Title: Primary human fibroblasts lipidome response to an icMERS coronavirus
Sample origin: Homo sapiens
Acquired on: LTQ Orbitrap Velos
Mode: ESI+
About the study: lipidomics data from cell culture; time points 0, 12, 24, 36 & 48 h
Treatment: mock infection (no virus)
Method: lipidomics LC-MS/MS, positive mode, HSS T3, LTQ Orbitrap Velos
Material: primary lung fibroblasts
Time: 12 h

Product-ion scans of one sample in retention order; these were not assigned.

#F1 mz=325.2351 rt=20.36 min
mz <- c(325.235, 307.260, 268.169, 265.990, 221.095, 128.953, 105.033)
ab <- c(100, 2, 3, 3, 2, 2, 3)

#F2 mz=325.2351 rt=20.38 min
mz <- c(307.334, 299.099, 293.292, 289.286, 281.312, 279.225, 269.320, 267.090, 266.034, 265.207, 255.233, 253.283, 245.270, 238.976, 237.242, 221.227, 211.254, 207.205, 205.259, 195.232, 193.226, 191.141, 171.142, 165.214, 137.179, 127.134, 111.090, 81.077)
ab <- c(100, 4, 4, 11, 3, 3, 4, 10, 6, 8, 3, 15, 3, 3, 6, 10, 3, 3, 6, 3, 3, 6, 7, 12, 6, 5, 3, 3)

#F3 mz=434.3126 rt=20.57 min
mz <- c(425.314, 423.668, 417.445, 416.421, 394.221, 393.453, 390.353, 389.025, 378.363, 377.342, 375.230, 374.299, 371.454, 350.174, 349.267, 347.304, 327.304, 325.053, 323.048, 322.117, 321.030, 319.157, 314.387, 296.325, 292.337, 282.228, 211.132, 203.194)
ab <- c(13, 19, 54, 100, 9, 9, 18, 17, 13, 15, 17, 18, 19, 16, 34, 11, 18, 11, 52, 13, 29, 23, 13, 11, 8, 9, 9, 8)

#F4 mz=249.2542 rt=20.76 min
mz <- c(232.085, 207.200, 193.128, 182.120, 179.142, 165.104, 156.984, 132.067, 118.055)
ab <- c(100, 1, 2, 1, 2, 2, 5, 18, 4)

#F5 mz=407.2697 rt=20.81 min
mz <- c(390.140, 389.363, 377.423, 375.397, 365.305, 363.676, 362.384, 351.254, 350.410, 348.191, 347.178, 344.388, 335.348, 333.360, 325.099, 319.399, 313.387, 310.831, 293.287, 291.239, 286.163, 285.280, 257.326, 239.192, 229.243, 219.251, 151.169, 133.062)
ab <- c(12, 100, 11, 7, 8, 10, 4, 6, 11, 13, 40, 4, 9, 9, 5, 6, 4, 4, 4, 4, 5, 15, 13, 12, 4, 5, 5, 5)

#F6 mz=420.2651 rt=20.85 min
mz <- c(403.318, 402.342, 392.315, 388.448, 379.237, 378.286, 376.891, 375.325, 374.355, 364.348, 362.332, 361.290, 360.345, 357.076, 348.348, 346.234, 337.866, 335.321, 318.128, 297.037, 293.161, 288.142, 276.141, 272.907, 254.946, 221.261, 171.106, 153.090)
ab <- c(43, 100, 16, 20, 8, 10, 11, 6, 11, 10, 6, 5, 10, 16, 10, 5, 6, 6, 12, 6, 5, 8, 13, 6, 5, 6, 7, 6)

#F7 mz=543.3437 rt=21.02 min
mz <- c(535.618, 534.911, 534.003, 527.842, 526.508, 525.535, 512.782, 511.929, 508.444, 507.613, 499.736, 498.723, 496.395, 495.548, 487.471, 486.750, 485.441, 483.232, 480.547, 461.223, 460.082, 458.411, 449.469, 439.691, 429.063, 423.317, 339.148, 193.240)
ab <- c(23, 22, 5, 5, 64, 78, 6, 5, 37, 7, 18, 8, 21, 5, 6, 5, 100, 14, 10, 14, 6, 20, 7, 9, 5, 7, 7, 6)

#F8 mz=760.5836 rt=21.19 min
mz <- c(743.677, 742.857, 740.223, 702.281, 701.608, 700.638, 675.076, 606.594, 599.505, 575.573, 547.396, 546.328, 506.329, 505.307, 504.272, 501.412, 496.338, 431.144, 405.056, 362.402, 355.281, 309.310, 284.069, 283.063, 281.078, 271.271, 265.196, 183.992)
ab <- c(17, 5, 2, 4, 4, 2, 2, 7, 2, 9, 100, 2, 3, 3, 2, 4, 2, 3, 2, 3, 4, 4, 3, 3, 6, 2, 2, 99)

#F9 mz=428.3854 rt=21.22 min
mz <- c(411.237, 410.339, 402.148, 393.404, 387.379, 386.270, 383.380, 371.088, 370.279, 369.293, 365.272, 359.005, 343.290, 341.030, 329.355, 328.274, 318.946, 315.320, 313.364, 288.303, 287.298, 281.276, 270.228, 269.265, 222.191, 208.953, 186.133, 129.068)
ab <- c(40, 37, 15, 11, 5, 5, 68, 16, 9, 18, 23, 19, 10, 100, 7, 6, 60, 12, 6, 8, 6, 9, 15, 20, 7, 11, 5, 9)

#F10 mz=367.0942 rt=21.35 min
mz <- c(349.309, 349.272, 309.222, 251.190, 245.152, 225.941, 207.115, 189.127, 160.042, 149.060, 128.952, 115.079, 102.140, 95.085, 94.901)
ab <- c(19, 45, 19, 16, 26, 17, 16, 30, 23, 100, 35, 16, 14, 20, 18)

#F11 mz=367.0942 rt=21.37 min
mz <- c(350.189, 349.295, 348.428, 340.660, 340.053, 335.184, 331.319, 325.282, 321.381, 317.317, 311.363, 309.082, 308.135, 307.276, 293.216, 283.165, 275.221, 265.269, 251.223, 245.156, 227.257, 203.079, 193.115, 169.152, 164.808, 155.138, 149.014, 137.053)
ab <- c(4, 100, 12, 3, 32, 6, 14, 3, 5, 3, 4, 84, 4, 14, 4, 3, 4, 8, 4, 7, 5, 6, 4, 6, 6, 3, 9, 3)

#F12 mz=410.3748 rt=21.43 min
mz <- c(404.093, 393.401, 392.280, 378.341, 369.166, 368.401, 365.347, 352.397, 350.310, 348.433, 325.095, 267.237, 148.054)
ab <- c(2, 9, 25, 1, 4, 2, 2, 14, 100, 1, 2, 1, 5)

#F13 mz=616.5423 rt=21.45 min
mz <- c(608.104, 602.712, 601.629, 599.442, 598.452, 591.617, 581.700, 571.619, 558.399, 557.327, 545.615, 544.569, 543.540, 535.346, 532.637, 531.927, 504.466, 503.454, 502.490, 478.456, 477.519, 476.553, 475.553, 462.498, 461.466, 364.265, 363.356, 140.133)
ab <- c(6, 2, 6, 6, 3, 1, 1, 1, 2, 2, 3, 3, 2, 2, 1, 2, 100, 59, 11, 4, 28, 21, 5, 7, 6, 2, 1, 3)

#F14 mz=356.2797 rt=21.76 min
mz <- c(340.717, 339.273, 338.370, 330.185, 328.340, 324.317, 320.175, 314.973, 311.877, 311.173, 302.314, 300.251, 296.211, 286.020, 269.038, 267.906, 266.959, 265.324, 236.023, 222.104, 220.834, 209.105, 207.182, 185.204, 165.038, 135.049, 122.955, 109.089)
ab <- c(3, 100, 62, 3, 8, 4, 4, 5, 3, 3, 4, 10, 5, 10, 8, 11, 4, 9, 4, 5, 4, 4, 4, 4, 3, 3, 7, 4)

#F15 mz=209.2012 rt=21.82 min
mz <- c(192.066, 191.130, 181.147, 178.152, 168.000, 167.032, 163.077, 153.139, 152.112, 149.024, 137.082, 125.143, 121.110)
ab <- c(25, 100, 3, 2, 15, 35, 12, 8, 6, 48, 10, 2, 18)

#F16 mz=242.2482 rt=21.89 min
mz <- c(242.249, 233.752, 227.236, 225.113, 224.164, 207.235, 206.173, 200.033, 197.964, 197.154, 195.968, 185.211, 182.087, 180.997, 168.926, 166.182, 144.001, 135.135, 119.992, 100.006, 98.997, 58.965)
ab <- c(11, 7, 1, 24, 100, 4, 14, 9, 4, 7, 4, 3, 18, 4, 13, 4, 4, 3, 3, 6, 7, 1)

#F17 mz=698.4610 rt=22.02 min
mz <- c(681.534, 680.551, 673.010, 666.536, 664.526, 654.079, 649.479, 648.575, 642.406, 639.554, 638.278, 636.232, 627.333, 621.489, 617.545, 613.511, 600.611, 580.413, 567.387, 557.589, 502.794, 370.190, 369.279, 323.374, 295.140, 221.102, 208.892, 183.960)
ab <- c(8, 7, 2, 30, 100, 3, 88, 17, 5, 3, 4, 4, 2, 8, 2, 3, 9, 2, 2, 4, 3, 3, 4, 4, 5, 2, 2, 4)

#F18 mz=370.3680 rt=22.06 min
mz <- c(370.364, 355.166, 353.415, 338.061, 334.354, 328.183, 326.662, 325.090, 313.280, 312.213, 311.267, 310.162, 307.350, 301.081, 284.961, 269.182, 268.299, 248.235, 247.201, 245.218, 240.205, 238.146, 207.972, 163.157, 149.028, 142.925, 134.961, 106.079)
ab <- c(100, 38, 23, 3, 3, 11, 5, 10, 3, 5, 3, 5, 4, 3, 9, 4, 2, 38, 17, 3, 3, 3, 4, 3, 2, 3, 3, 2)

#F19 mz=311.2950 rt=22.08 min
mz <- c(294.354, 284.291, 281.296, 280.283, 271.324, 270.141, 257.316, 256.282, 253.173, 252.287, 250.101, 249.226, 234.063, 227.073, 217.152, 207.134, 199.168, 191.206, 190.184, 178.096, 169.143, 165.200, 155.177, 152.111, 151.156, 142.108, 134.976, 107.977)
ab <- c(100, 10, 2, 3, 3, 2, 2, 2, 8, 3, 2, 2, 3, 2, 2, 2, 2, 3, 2, 2, 3, 2, 2, 3, 3, 3, 4, 2)

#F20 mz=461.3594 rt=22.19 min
mz <- c(453.029, 452.236, 444.412, 443.420, 431.085, 425.087, 419.317, 418.359, 417.373, 416.390, 415.351, 405.488, 404.857, 403.388, 401.389, 389.294, 378.833, 377.165, 374.398, 369.423, 359.263, 321.185, 289.220, 269.224, 219.180, 141.035, 115.102, 99.101)
ab <- c(9, 7, 46, 100, 12, 6, 16, 32, 13, 16, 14, 20, 17, 15, 25, 9, 9, 26, 7, 7, 7, 7, 10, 8, 7, 8, 9, 9)

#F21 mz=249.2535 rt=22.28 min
mz <- c(232.128, 231.261, 222.198, 203.810, 203.148, 192.996, 191.090, 189.229, 187.116, 179.188, 177.146, 176.137, 175.110, 167.112, 165.121, 151.199, 149.156, 137.124, 135.123, 132.089, 123.088, 121.109, 118.050, 109.145)
ab <- c(11, 13, 2, 1, 3, 6, 1, 4, 1, 2, 1, 2, 1, 2, 7, 4, 3, 2, 1, 100, 5, 2, 27, 3)

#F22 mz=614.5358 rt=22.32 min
mz <- c(605.928, 600.464, 599.622, 597.468, 596.220, 543.606, 542.627, 532.289, 529.550, 503.439, 502.443, 501.486, 476.455, 475.438, 461.473, 460.446, 415.325, 389.388, 363.369, 348.348, 140.078)
ab <- c(1, 2, 3, 10, 1, 1, 2, 1, 1, 26, 100, 9, 7, 36, 2, 10, 3, 1, 4, 1, 4)

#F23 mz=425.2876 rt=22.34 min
mz <- c(408.420, 407.347, 390.376, 384.917, 383.236, 380.704, 379.423, 370.299, 369.313, 367.340, 365.336, 351.360, 349.362, 347.395, 341.165, 340.182, 335.184, 323.376, 313.238, 309.269, 293.307, 255.152, 245.203, 233.162, 209.099, 197.067, 183.046, 155.093)
ab <- c(75, 100, 6, 12, 8, 21, 8, 5, 6, 14, 36, 19, 8, 8, 7, 12, 10, 6, 6, 6, 6, 7, 9, 5, 6, 7, 10, 5)

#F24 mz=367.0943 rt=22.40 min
mz <- c(349.970, 349.286, 348.398, 339.997, 331.345, 325.405, 324.129, 323.206, 321.307, 311.227, 310.105, 309.002, 307.245, 299.317, 293.325, 282.303, 281.276, 233.219, 223.150, 219.074, 207.168, 205.121, 195.162, 193.236, 181.011, 165.026, 155.021, 137.072)
ab <- c(5, 90, 5, 39, 10, 2, 4, 2, 10, 3, 4, 100, 12, 3, 3, 7, 3, 3, 4, 5, 5, 2, 3, 3, 3, 3, 5, 4)

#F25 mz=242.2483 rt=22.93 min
mz <- c(225.121, 224.221, 207.259, 206.251, 200.239, 196.158, 195.093, 187.234, 186.175, 182.123, 178.027, 169.129, 165.133, 161.069, 155.160, 127.996, 123.013, 120.835, 112.085)
ab <- c(85, 92, 41, 9, 100, 16, 14, 9, 17, 24, 10, 42, 9, 12, 11, 18, 41, 37, 12)

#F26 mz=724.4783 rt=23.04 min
mz <- c(715.948, 707.589, 706.605, 692.642, 691.690, 690.594, 676.707, 675.516, 674.547, 667.418, 666.702, 665.596, 664.547, 647.591, 646.449, 640.325, 638.534, 637.341, 627.720, 626.626, 548.458, 541.660, 521.465, 520.483, 429.299, 378.454, 367.191, 183.946)
ab <- c(5, 2, 5, 33, 4, 100, 2, 100, 17, 1, 5, 4, 4, 11, 2, 2, 3, 16, 6, 3, 6, 1, 1, 2, 2, 2, 1, 5)

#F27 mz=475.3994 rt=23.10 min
mz <- c(461.461, 460.402, 457.369, 419.287, 404.485, 403.463, 402.732, 364.263, 363.269, 322.241, 321.241, 291.270, 209.089)
ab <- c(4, 15, 5, 3, 2, 7, 1, 15, 100, 5, 22, 1, 4)

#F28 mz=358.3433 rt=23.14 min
mz <- c(349.434, 341.271, 340.284, 324.299, 315.207, 305.239, 303.099, 302.363, 300.315, 299.297, 295.194, 289.306, 285.230, 284.190, 278.919, 273.032, 261.267, 233.174, 212.110, 210.914, 191.181, 190.211, 188.163, 181.147, 176.089, 168.911, 156.094, 151.168)
ab <- c(17, 100, 94, 16, 17, 15, 7, 32, 7, 26, 39, 10, 9, 9, 11, 58, 14, 9, 11, 11, 18, 10, 9, 10, 21, 11, 7, 11)

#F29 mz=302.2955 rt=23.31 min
mz <- c(285.257, 284.246, 266.252, 258.308, 244.029, 240.296, 239.251, 231.218, 219.113, 201.153, 135.039)
ab <- c(100, 27, 1, 1, 1, 6, 1, 1, 2, 11, 2)

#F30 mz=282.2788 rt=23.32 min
mz <- c(282.345, 282.328, 282.279, 282.222, 282.160, 282.057, 281.295)
ab <- c(1, 1, 100, 12, 1, 1, 2)

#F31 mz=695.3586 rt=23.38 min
mz <- c(686.901, 678.593, 677.548, 670.267, 663.447, 660.415, 659.317, 650.387, 648.975, 639.295, 637.752, 636.548, 635.452, 634.509, 604.499, 597.643, 538.362, 507.007, 482.325, 460.340, 432.246, 396.230, 395.022, 383.229, 321.207, 311.327, 293.323, 184.067)
ab <- c(37, 46, 100, 12, 12, 42, 13, 18, 12, 35, 11, 20, 33, 12, 17, 51, 18, 20, 14, 18, 12, 29, 11, 12, 15, 18, 13, 16)

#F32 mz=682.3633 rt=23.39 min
mz <- c(637.306, 581.243, 525.181, 393.087)
ab <- c(52, 100, 16, 4)

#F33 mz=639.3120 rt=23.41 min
mz <- c(639.312, 583.249, 582.246, 527.187, 526.184, 525.180, 471.124, 470.122, 395.092, 394.090, 393.087, 339.029, 338.027, 337.024)
ab <- c(16, 100, 22, 30, 14, 2, 3, 2, 7, 7, 4, 2, 3, 3)

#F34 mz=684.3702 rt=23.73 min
mz <- c(667.667, 666.701, 650.719, 640.345, 639.440, 638.458, 635.604, 634.778, 626.133, 625.419, 622.733, 621.518, 611.331, 600.597, 599.309, 597.986, 596.677, 586.624, 581.952, 569.485, 543.625, 430.246, 429.178, 416.138, 359.136, 355.170, 342.249, 230.172)
ab <- c(3, 12, 4, 3, 100, 16, 6, 3, 2, 2, 2, 2, 2, 2, 5, 3, 2, 2, 2, 14, 5, 2, 33, 3, 2, 7, 2, 2)

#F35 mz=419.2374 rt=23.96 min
mz <- c(401.341, 363.308, 341.203, 323.307, 298.108, 297.157, 245.193, 221.098, 219.100, 193.099, 181.079, 167.101, 129.088, 117.002, 115.057)
ab <- c(8, 1, 2, 3, 1, 100, 1, 46, 9, 17, 2, 1, 1, 31, 1)

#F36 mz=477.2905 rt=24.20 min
mz <- c(468.499, 461.326, 460.416, 459.400, 448.855, 445.341, 441.463, 439.865, 435.465, 434.226, 433.074, 421.081, 419.385, 418.369, 417.315, 414.686, 409.026, 403.280, 397.366, 392.394, 389.389, 376.462, 365.429, 364.370, 357.227, 356.285, 343.328, 269.152)
ab <- c(13, 7, 57, 100, 7, 8, 7, 6, 5, 8, 12, 20, 15, 9, 16, 12, 5, 6, 6, 7, 7, 5, 21, 6, 12, 5, 8, 7)

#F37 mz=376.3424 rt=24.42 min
mz <- c(359.328, 348.363, 341.307, 331.319, 320.177, 316.984, 279.127, 275.322, 255.317, 251.098, 191.191, 156.060, 155.081, 151.183, 143.084, 137.086, 135.127, 131.076, 127.094, 125.109, 123.156, 112.987, 111.076, 109.020, 99.132, 97.072, 95.111, 83.039)
ab <- c(8, 2, 5, 7, 2, 3, 2, 2, 2, 2, 4, 13, 2, 2, 3, 2, 2, 100, 2, 5, 2, 34, 5, 3, 3, 2, 3, 14)

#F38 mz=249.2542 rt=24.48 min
mz <- c(232.091, 231.222, 221.126, 207.158, 203.145, 193.191, 191.043, 187.141, 179.136, 175.915, 175.161, 165.028, 161.074, 157.180, 137.113, 135.038, 132.826, 132.040, 123.102, 118.024, 69.018)
ab <- c(6, 12, 1, 3, 2, 5, 3, 1, 5, 3, 2, 1, 6, 2, 2, 1, 2, 100, 3, 26, 1)

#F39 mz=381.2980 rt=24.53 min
mz <- c(364.318, 363.307, 350.392, 349.298, 335.382, 333.319, 323.247, 322.188, 321.350, 305.358, 291.328, 289.194, 279.161, 269.232, 268.311, 261.103, 259.298, 237.188, 235.298, 223.266, 181.108, 163.124, 155.052, 139.169, 126.997, 122.967, 113.050, 111.152)
ab <- c(7, 100, 8, 3, 11, 4, 3, 5, 10, 5, 4, 7, 4, 3, 3, 4, 4, 5, 5, 3, 3, 5, 5, 5, 18, 4, 14, 3)

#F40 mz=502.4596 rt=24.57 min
mz <- c(485.391, 484.283, 391.372, 390.376, 389.440, 363.366, 277.252, 251.199, 140.053)
ab <- c(5, 2, 4, 100, 6, 37, 2, 3, 5)

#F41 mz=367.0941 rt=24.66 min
mz <- c(358.414, 349.336, 340.075, 337.335, 336.411, 331.221, 321.320, 311.262, 310.245, 309.046, 308.357, 307.230, 305.336, 299.359, 293.338, 279.221, 275.337, 265.074, 261.925, 233.113, 229.163, 223.237, 213.240, 203.211, 183.068, 138.113, 128.992, 123.115)
ab <- c(3, 70, 34, 4, 4, 5, 8, 13, 5, 100, 4, 14, 6, 4, 2, 5, 3, 3, 3, 2, 2, 4, 3, 2, 6, 3, 3, 3)

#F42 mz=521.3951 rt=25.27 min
mz <- c(512.883, 512.190, 504.485, 503.448, 491.361, 486.487, 485.426, 479.532, 478.303, 475.534, 469.443, 466.510, 463.323, 461.485, 460.768, 450.346, 448.492, 436.354, 428.366, 426.519, 383.181, 376.407, 363.395, 343.408, 327.302, 295.249, 283.282, 219.179)
ab <- c(9, 10, 100, 100, 19, 7, 11, 17, 20, 8, 10, 12, 8, 15, 12, 9, 10, 16, 7, 11, 9, 9, 13, 10, 7, 9, 33, 13)

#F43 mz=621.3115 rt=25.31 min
mz <- c(613.210, 612.406, 604.587, 603.703, 602.886, 591.645, 566.361, 565.331, 563.473, 561.161, 558.431, 556.484, 545.457, 536.295, 533.422, 509.427, 482.418, 421.424, 420.387, 415.321)
ab <- c(5, 1, 5, 9, 2, 2, 27, 100, 2, 2, 2, 3, 1, 2, 1, 2, 1, 1, 3, 3)

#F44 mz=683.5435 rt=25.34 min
mz <- c(674.497, 666.639, 665.582, 651.576, 647.608, 638.652, 638.045, 627.585, 625.622, 624.718, 623.650, 621.631, 610.334, 609.272, 596.866, 586.715, 581.222, 573.699, 559.615, 547.421, 546.594, 498.445, 445.210, 429.086, 355.098, 353.175, 295.193, 281.106)
ab <- c(11, 23, 45, 6, 16, 10, 8, 15, 22, 10, 26, 7, 12, 13, 11, 6, 13, 9, 9, 8, 19, 6, 10, 100, 41, 14, 9, 13)

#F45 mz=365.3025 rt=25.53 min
mz <- c(348.249, 347.269, 323.350, 321.290, 319.336, 309.216, 308.233, 307.277, 305.310, 299.361, 280.915, 265.277, 263.245, 253.312, 251.171, 243.284, 241.034, 239.142, 235.205, 233.198, 211.124, 203.119, 187.082, 177.106, 151.169, 140.926, 125.053, 97.017)
ab <- c(18, 100, 4, 5, 13, 15, 7, 23, 9, 4, 5, 4, 4, 6, 8, 6, 4, 4, 4, 5, 5, 10, 6, 5, 7, 8, 3, 12)

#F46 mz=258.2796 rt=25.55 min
mz <- c(241.229, 231.202, 230.176, 228.949, 216.054, 215.252, 202.157, 198.165, 183.130, 179.110, 178.120, 170.147, 159.163, 157.053, 151.935, 147.110, 145.091, 140.071, 127.078, 117.058, 112.079, 104.066, 97.063, 90.077, 81.062, 71.052)
ab <- c(100, 21, 14, 14, 32, 10, 29, 45, 10, 32, 4, 12, 7, 7, 14, 23, 15, 7, 5, 6, 6, 18, 7, 34, 5, 18)

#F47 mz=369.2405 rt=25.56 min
mz <- c(327.077, 313.204, 305.369, 295.785, 295.196, 288.948, 213.841, 175.149, 149.133, 135.118, 128.954, 106.087, 101.055)
ab <- c(100, 38, 36, 32, 99, 30, 35, 41, 37, 41, 39, 36, 32)

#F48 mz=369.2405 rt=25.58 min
mz <- c(352.350, 351.342, 333.387, 327.245, 313.235, 311.212, 310.255, 309.284, 299.132, 295.230, 287.243, 285.006, 281.210, 271.128, 266.822, 264.076, 257.276, 243.293, 237.103, 233.268, 229.204, 225.188, 203.226, 193.026, 185.192, 177.121, 175.132, 135.054)
ab <- c(15, 100, 12, 38, 20, 17, 12, 41, 11, 26, 13, 11, 23, 10, 15, 10, 9, 21, 15, 16, 12, 11, 19, 11, 11, 12, 23, 23)

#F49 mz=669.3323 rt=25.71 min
mz <- c(652.558, 651.294, 637.660, 625.436, 614.418, 613.491, 612.302, 611.559, 610.532, 609.427, 582.582, 581.671, 579.567, 577.275, 571.805, 557.368, 556.344, 549.595, 545.808, 541.342, 479.756, 369.206, 368.310, 340.019, 295.369, 226.156, 184.127, 137.178)
ab <- c(7, 8, 2, 4, 6, 100, 1, 16, 4, 4, 3, 6, 1, 3, 4, 2, 3, 2, 2, 2, 2, 11, 2, 3, 3, 3, 1, 4)

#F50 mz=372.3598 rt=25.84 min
mz <- c(315.232, 287.165, 286.010, 283.263, 238.984, 199.765, 172.044, 119.833, 98.096)
ab <- c(25, 22, 5, 100, 4, 4, 6, 5, 43)

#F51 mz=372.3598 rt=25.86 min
mz <- c(357.157, 356.124, 355.334, 354.314, 337.261, 329.115, 328.035, 327.256, 316.220, 315.175, 314.191, 313.220, 309.231, 298.370, 287.042, 284.247, 283.244, 263.303, 260.274, 259.211, 247.194, 229.114, 194.160, 190.983, 171.019, 159.099, 129.016, 98.073)
ab <- c(24, 100, 65, 20, 5, 3, 3, 18, 3, 8, 4, 9, 9, 3, 10, 13, 46, 3, 8, 4, 3, 3, 3, 3, 4, 3, 4, 18)
